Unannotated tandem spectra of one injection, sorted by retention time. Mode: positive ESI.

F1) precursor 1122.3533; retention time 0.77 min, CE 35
755.133  19 | 766.001  29 | 777.951  50 | 779.290  16 | 790.178  36 | 890.161  38 |
935.946  17 | 990.123  100 | 991.003  21 | 1034.251  26 | 1043.916  36 | 1085.269  31 |
1088.564  27 | 1091.627  21 | 1095.811  17 | 1096.881  41 | 1103.583  29 | 1120.061  20

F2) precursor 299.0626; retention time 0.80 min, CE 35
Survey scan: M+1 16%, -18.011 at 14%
244.829  4 | 250.186  6 | 254.012  5 | 255.051  7 | 256.113  6 | 257.173  5 |
267.829  7 | 268.953  6 | 271.098  20 | 272.041  4 | 280.910  100 | 281.972  19 |
282.948  12 | 284.147  5 | 289.765  23 | 296.991  8

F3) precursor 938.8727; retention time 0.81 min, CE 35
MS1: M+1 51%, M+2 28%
319.318  6 | 417.146  100 | 418.177  22 | 431.099  29 | 433.225  7 | 669.495  9 |
685.443  14 | 837.800  10 | 839.049  8 | 852.601  10 | 864.434  9 | 880.431  23 |
908.666  12 | 913.370  9 | 920.824  15 | 925.986  10 | 927.063  8 | 931.324  19

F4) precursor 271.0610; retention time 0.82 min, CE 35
118.984  5 | 145.000  7 | 153.026  73 | 163.076  10 | 190.908  12 | 197.163  4 |
203.202  15 | 215.113  12 | 224.990  20 | 226.988  18 | 227.827  17 | 230.868  7 |
243.238  46 | 246.789  7 | 253.037  100 | 254.177  11 | 254.987  45

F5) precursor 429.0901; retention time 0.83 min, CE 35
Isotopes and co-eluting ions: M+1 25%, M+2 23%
341.051  100 | 410.886  5

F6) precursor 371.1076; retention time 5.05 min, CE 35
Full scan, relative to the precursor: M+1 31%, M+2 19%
133.051  44 | 177.150  37 | 221.067  13 | 264.986  15 | 267.263  13 | 309.259  19 |
317.014  14 | 325.068  21 | 327.156  38 | 329.917  41 | 348.132  13 | 350.020  19 |
352.424  37 | 353.303  51 | 355.124  100 | 356.256  13 | 358.717  16 | 362.405  13

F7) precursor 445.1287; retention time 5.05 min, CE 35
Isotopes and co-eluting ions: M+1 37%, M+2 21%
189.775  28 | 231.041  19 | 313.717  24 | 354.934  19 | 385.257  30 | 394.471  15 |
399.186  79 | 402.901  22 | 403.832  32 | 415.018  36 | 421.667  18 | 422.346  16 |
426.351  57 | 427.213  81 | 428.965  100 | 430.400  24 | 435.931  35 | 436.662  17

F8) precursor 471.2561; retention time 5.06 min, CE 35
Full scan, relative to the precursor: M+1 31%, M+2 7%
218.005  18 | 292.892  30 | 384.093  20 | 407.257  14 | 408.216  34 | 425.303  32 |
426.994  13 | 430.025  100 | 446.430  24 | 447.447  20 | 449.332  25 | 449.987  22 |
453.192  84 | 456.550  20 | 457.321  32 | 459.959  28 | 462.069  27 | 462.975  73

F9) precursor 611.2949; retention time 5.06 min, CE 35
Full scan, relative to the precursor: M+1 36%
550.569  38 | 551.437  100 | 552.467  26 | 579.459  9 | 583.440  4 | 593.315  7 |
602.615  5

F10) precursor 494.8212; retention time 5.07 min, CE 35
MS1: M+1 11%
258.164  10 | 263.015  24 | 301.327  12 | 331.993  11 | 355.363  17 | 391.192  13 |
392.061  12 | 450.120  10 | 453.150  17 | 454.031  100 | 460.806  23 | 467.402  23 |
472.470  34 | 473.853  12 | 476.356  21 | 477.226  66 | 485.547  24 | 486.321  26

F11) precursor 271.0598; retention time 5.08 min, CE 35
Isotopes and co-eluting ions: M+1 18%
121.001  7 | 144.925  8 | 152.971  100 | 203.189  17 | 211.150  13 | 225.179  24 |
229.099  24 | 230.078  35 | 243.060  14 | 253.037  28

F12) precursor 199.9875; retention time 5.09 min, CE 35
158.895  100

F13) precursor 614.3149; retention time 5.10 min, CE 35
199.196  25 | 470.478  11 | 489.512  13 | 507.232  14 | 538.620  26 | 553.595  68 |
555.334  17 | 569.168  10 | 572.313  17 | 573.278  12 | 579.025  13 | 590.865  27 |
594.192  24 | 595.406  23 | 596.443  100 | 602.165  19 | 606.208  11 | 607.728  24

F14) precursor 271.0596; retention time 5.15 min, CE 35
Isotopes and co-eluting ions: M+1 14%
119.073  8 | 120.943  7 | 138.940  4 | 145.028  17 | 146.996  5 | 153.021  100 |
154.060  8 | 169.009  5 | 184.947  8 | 187.158  4 | 189.111  5 | 203.022  13 |
211.260  14 | 225.113  29 | 229.017  29 | 229.961  28 | 243.147  25 | 253.115  40

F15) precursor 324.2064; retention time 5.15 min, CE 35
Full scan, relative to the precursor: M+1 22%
268.166  100

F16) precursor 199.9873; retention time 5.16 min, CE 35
158.856  100

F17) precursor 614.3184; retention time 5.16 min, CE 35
300.978  19 | 319.153  34 | 479.351  61 | 521.106  26 | 529.528  74 | 552.503  32 |
570.541  16 | 573.782  83 | 581.431  25 | 583.605  38 | 584.514  35 | 588.127  50 |
595.752  27 | 596.622  27 | 597.571  100 | 604.684  25 | 608.564  74 | 609.424  87

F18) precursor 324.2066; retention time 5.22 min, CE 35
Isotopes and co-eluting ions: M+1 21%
268.157  100

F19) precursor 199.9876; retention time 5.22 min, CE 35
158.860  100

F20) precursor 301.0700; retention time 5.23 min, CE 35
260.013  5 | 283.146  5 | 286.096  100 | 287.127  14

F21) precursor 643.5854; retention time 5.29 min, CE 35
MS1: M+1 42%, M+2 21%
279.154  45 | 432.983  86 | 518.654  70 | 540.891  28 | 554.903  79 | 556.240  17 |
557.760  31 | 571.559  61 | 599.384  47 | 602.402  30 | 611.269  42 | 612.422  65 |
620.438  22 | 621.121  24 | 625.129  100 | 626.525  46 | 628.557  16 | 629.538  21

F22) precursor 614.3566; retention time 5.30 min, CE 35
335.398  53 | 349.331  44 | 467.665  20 | 475.449  29 | 503.736  42 | 525.813  36 |
539.795  27 | 553.417  74 | 555.160  43 | 567.247  100 | 568.721  46 | 569.953  69 |
572.928  30 | 593.456  21 | 596.148  31 | 596.894  68 | 604.833  19 | 610.499  37

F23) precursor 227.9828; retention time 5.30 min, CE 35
186.878  100 | 210.185  6

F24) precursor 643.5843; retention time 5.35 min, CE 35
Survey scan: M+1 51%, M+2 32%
265.281  16 | 312.669  39 | 365.817  17 | 431.027  12 | 526.277  28 | 557.046  7 |
563.985  8 | 572.109  100 | 572.866  14 | 600.318  43 | 601.645  24 | 607.013  41 |
614.687  71 | 624.763  37 | 625.431  32 | 626.483  61

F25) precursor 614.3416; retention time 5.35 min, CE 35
349.998  19 | 459.255  19 | 480.529  18 | 527.389  27 | 537.059  21 | 539.648  19 |
552.476  18 | 553.310  64 | 572.813  96 | 579.891  40 | 583.717  45 | 593.171  20 |
595.875  40 | 596.491  40 | 598.255  100 | 600.327  22 | 606.249  39 | 608.495  23

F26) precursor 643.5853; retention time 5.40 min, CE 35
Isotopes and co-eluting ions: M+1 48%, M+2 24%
279.211  15 | 281.294  22 | 286.968  14 | 336.771  11 | 374.718  13 | 453.233  24 |
509.590  13 | 551.273  28 | 561.259  16 | 583.141  20 | 593.372  36 | 597.759  10 |
602.765  60 | 622.297  21 | 623.015  22 | 625.469  100 | 630.792  26 | 638.459  20

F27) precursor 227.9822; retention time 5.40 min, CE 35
186.884  100

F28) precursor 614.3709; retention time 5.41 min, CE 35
242.742  12 | 301.239  11 | 351.345  29 | 469.133  49 | 473.441  22 | 487.699  10 |
516.767  21 | 539.711  18 | 551.628  25 | 554.725  37 | 555.975  20 | 565.815  16 |
572.859  30 | 578.070  38 | 593.360  29 | 595.836  90 | 596.786  35 | 602.479  100

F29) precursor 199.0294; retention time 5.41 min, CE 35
69.057  8 | 72.041  4 | 79.038  6 | 81.098  10 | 82.959  22 | 93.063  9 |
94.915  10 | 96.935  21 | 100.135  6 | 106.996  14 | 111.021  16 | 121.138  11 |
124.996  7 | 157.915  100 | 163.078  4 | 170.926  5 | 181.109  10

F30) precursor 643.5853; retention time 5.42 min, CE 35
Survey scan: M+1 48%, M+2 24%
362.097  28 | 553.327  31 | 557.275  46 | 598.831  27 | 600.481  34 | 601.971  38 |
615.045  16 | 616.025  9 | 618.351  100 | 621.737  37 | 625.580  10 | 627.955  17 |
630.800  35

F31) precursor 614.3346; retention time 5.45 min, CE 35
221.082  24 | 263.204  27 | 277.240  33 | 503.304  29 | 521.133  26 | 524.996  21 |
544.832  33 | 552.076  23 | 553.495  100 | 554.382  24 | 567.855  49 | 570.168  21 |
571.265  25 | 581.521  44 | 586.674  23 | 593.217  42 | 596.112  91 | 597.249  40

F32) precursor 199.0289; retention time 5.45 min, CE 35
68.970  11 | 78.993  6 | 81.093  12 | 83.068  19 | 92.960  8 | 95.012  11 |
97.061  19 | 100.029  6 | 107.018  13 | 109.093  5 | 111.021  16 | 114.090  6 |
121.114  11 | 128.117  5 | 153.008  5 | 157.873  100 | 180.139  5 | 181.116  11

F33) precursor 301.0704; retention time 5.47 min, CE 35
259.812  10 | 283.134  4 | 286.087  100 | 287.140  14

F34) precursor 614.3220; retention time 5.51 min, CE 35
303.062  18 | 379.335  6 | 383.354  12 | 478.983  11 | 523.128  10 | 552.608  15 |
554.874  36 | 567.451  22 | 569.152  37 | 575.294  15 | 577.880  18 | 581.599  15 |
591.768  13 | 596.413  100 | 597.371  15

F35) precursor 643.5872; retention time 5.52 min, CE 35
419.008  22 | 522.998  31 | 572.703  22 | 598.096  6 | 604.092  15 | 617.092  46 |
621.758  14 | 626.901  100

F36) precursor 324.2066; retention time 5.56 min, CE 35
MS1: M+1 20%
268.154  100

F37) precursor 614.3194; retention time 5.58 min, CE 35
265.181  15 | 288.728  15 | 359.714  15 | 364.709  33 | 501.924  8 | 505.605  12 |
538.202  20 | 550.685  8 | 553.377  43 | 554.771  18 | 559.737  6 | 568.967  13 |
572.927  9 | 581.457  7 | 593.280  29 | 595.754  100 | 596.763  58 | 606.635  73

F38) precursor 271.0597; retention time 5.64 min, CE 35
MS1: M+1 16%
119.063  10 | 145.015  16 | 147.073  15 | 153.011  100 | 154.051  9 | 163.055  5 |
187.054  6 | 197.199  6 | 203.007  24 | 211.126  10 | 213.253  6 | 225.233  24 |
228.986  45 | 230.155  30 | 243.196  32 | 247.141  5 | 252.206  11 | 253.171  47

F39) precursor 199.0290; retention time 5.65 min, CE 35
68.991  11 | 79.007  6 | 81.044  15 | 83.017  21 | 86.005  5 | 92.982  8 |
94.950  10 | 96.951  22 | 99.956  10 | 107.089  15 | 111.099  16 | 114.009  7 |
121.080  14 | 125.017  5 | 128.142  8 | 157.897  100 | 180.152  5 | 181.062  9

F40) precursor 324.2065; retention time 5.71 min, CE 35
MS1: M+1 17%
268.164  100

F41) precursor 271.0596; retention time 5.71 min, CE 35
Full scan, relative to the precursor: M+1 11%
119.026  10 | 120.861  7 | 145.036  9 | 152.942  100 | 157.828  8 | 161.097  6 |
185.179  7 | 197.065  7 | 203.010  30 | 211.036  11 | 215.044  6 | 225.094  25 |
229.038  47 | 230.016  37 | 238.909  7 | 243.132  30 | 247.269  11 | 253.129  55

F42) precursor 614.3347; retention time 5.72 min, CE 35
233.276  25 | 430.330  30 | 524.594  53 | 530.802  35 | 553.648  24 | 564.582  26 |
567.866  56 | 568.740  29 | 570.823  30 | 572.904  54 | 583.889  41 | 586.781  27 |
591.103  35 | 592.661  25 | 595.424  77 | 596.211  48 | 597.312  100 | 605.305  80

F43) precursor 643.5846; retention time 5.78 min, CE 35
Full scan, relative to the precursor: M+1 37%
221.179  16 | 433.395  8 | 439.145  20 | 477.102  18 | 555.892  7 | 569.593  16 |
581.624  27 | 592.847  9 | 602.008  23 | 607.425  12 | 614.675  8 | 620.547  35 |
625.063  50 | 625.775  23 | 626.585  95 | 630.143  19 | 634.008  100

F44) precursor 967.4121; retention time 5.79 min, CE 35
587.484  47 | 838.677  20 | 923.508  43 | 949.548  100 | 957.518  67

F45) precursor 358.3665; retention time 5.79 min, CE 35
106.108  4 | 312.304  4 | 340.376  100 | 341.378  15

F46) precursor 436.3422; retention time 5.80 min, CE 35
149.016  7 | 390.480  20 | 391.094  100 | 418.098  5 | 427.344  7

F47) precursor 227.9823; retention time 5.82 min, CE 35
186.920  100

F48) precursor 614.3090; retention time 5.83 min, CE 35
236.825  40 | 309.149  25 | 520.727  50 | 550.802  26 | 551.480  25 | 553.444  81 |
554.904  58 | 570.779  34 | 573.111  20 | 576.128  19 | 578.049  61 | 579.617  66 |
590.986  44 | 593.846  51 | 595.545  30 | 596.445  100 | 604.886  46 | 606.168  35

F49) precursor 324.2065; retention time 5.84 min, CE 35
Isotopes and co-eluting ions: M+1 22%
268.192  67 | 269.160  100

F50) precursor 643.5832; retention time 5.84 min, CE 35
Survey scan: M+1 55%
415.287  7 | 490.963  6 | 567.651  13 | 569.759  14 | 570.736  10 | 580.024  6 |
597.276  32 | 599.699  14 | 601.894  7 | 615.924  14 | 620.367  11 | 625.177  100 |
626.457  14 | 627.375  20

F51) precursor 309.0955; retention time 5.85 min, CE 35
96.958  18 | 98.973  13 | 127.051  100 | 147.067  42 | 165.082  34 | 169.181  12 |
191.078  13 | 216.973  16 | 227.116  17 | 231.118  15 | 243.137  25 | 245.160  14 |
252.114  15 | 255.318  14 | 267.951  26 | 273.340  12 | 281.212  22 | 291.034  75

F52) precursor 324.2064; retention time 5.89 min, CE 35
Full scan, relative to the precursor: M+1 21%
268.182  57 | 269.197  100

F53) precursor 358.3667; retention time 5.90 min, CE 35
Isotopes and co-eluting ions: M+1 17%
106.052  4 | 296.370  5 | 312.374  6 | 340.416  100 | 341.415  13

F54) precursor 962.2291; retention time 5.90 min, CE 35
916.917  12 | 928.261  86 | 935.685  29 | 936.590  100 | 943.363  36 | 944.501  31 |
953.430  47

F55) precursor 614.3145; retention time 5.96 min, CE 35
217.121  30 | 265.199  20 | 287.092  33 | 359.275  21 | 455.924  45 | 461.827  41 |
503.003  25 | 513.686  43 | 525.495  100 | 531.846  64 | 552.242  39 | 553.243  67 |
567.862  30 | 572.626  35 | 594.322  30 | 595.443  68 | 596.384  76 | 597.361  39

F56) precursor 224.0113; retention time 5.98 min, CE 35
152.050  8 | 164.080  4 | 165.059  4 | 178.084  5 | 182.897  100 | 200.786  14 |
205.125  9 | 206.050  9 | 207.225  13 | 208.143  7

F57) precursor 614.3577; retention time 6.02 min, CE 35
337.065  28 | 346.051  16 | 455.156  16 | 488.296  40 | 523.615  16 | 540.583  14 |
541.667  32 | 553.554  100 | 554.871  24 | 570.379  16 | 572.851  98 | 578.985  10 |
581.372  18 | 584.446  21 | 596.369  69 | 597.244  56 | 599.104  59 | 609.289  16

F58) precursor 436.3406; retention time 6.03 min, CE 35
391.071  100 | 394.449  5 | 417.951  5

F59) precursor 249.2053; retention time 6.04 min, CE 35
101.043  4 | 114.886  29 | 116.941  22 | 159.024  4 | 172.992  100 | 174.848  16 |
193.185  6 | 203.134  13 | 207.080  6 | 207.986  9 | 212.931  5 | 221.033  11 |
231.100  36

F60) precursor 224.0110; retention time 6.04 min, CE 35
151.971  6 | 153.110  5 | 154.168  4 | 177.150  8 | 182.867  100 | 196.093  6 |
200.947  8 | 205.181  17 | 206.079  12 | 207.104  15 | 208.014  9

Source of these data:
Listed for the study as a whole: Petroselinum crispum, blank sample
Acquired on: LTQ-FT (Thermo Fisher Scientific)
Sample: treatment: cultivation shelf grown, 15N labeled; tissue: shoot; organism: Petroselinum crispum; cultivar: Paramount
Data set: LC-MS analysis of parsley
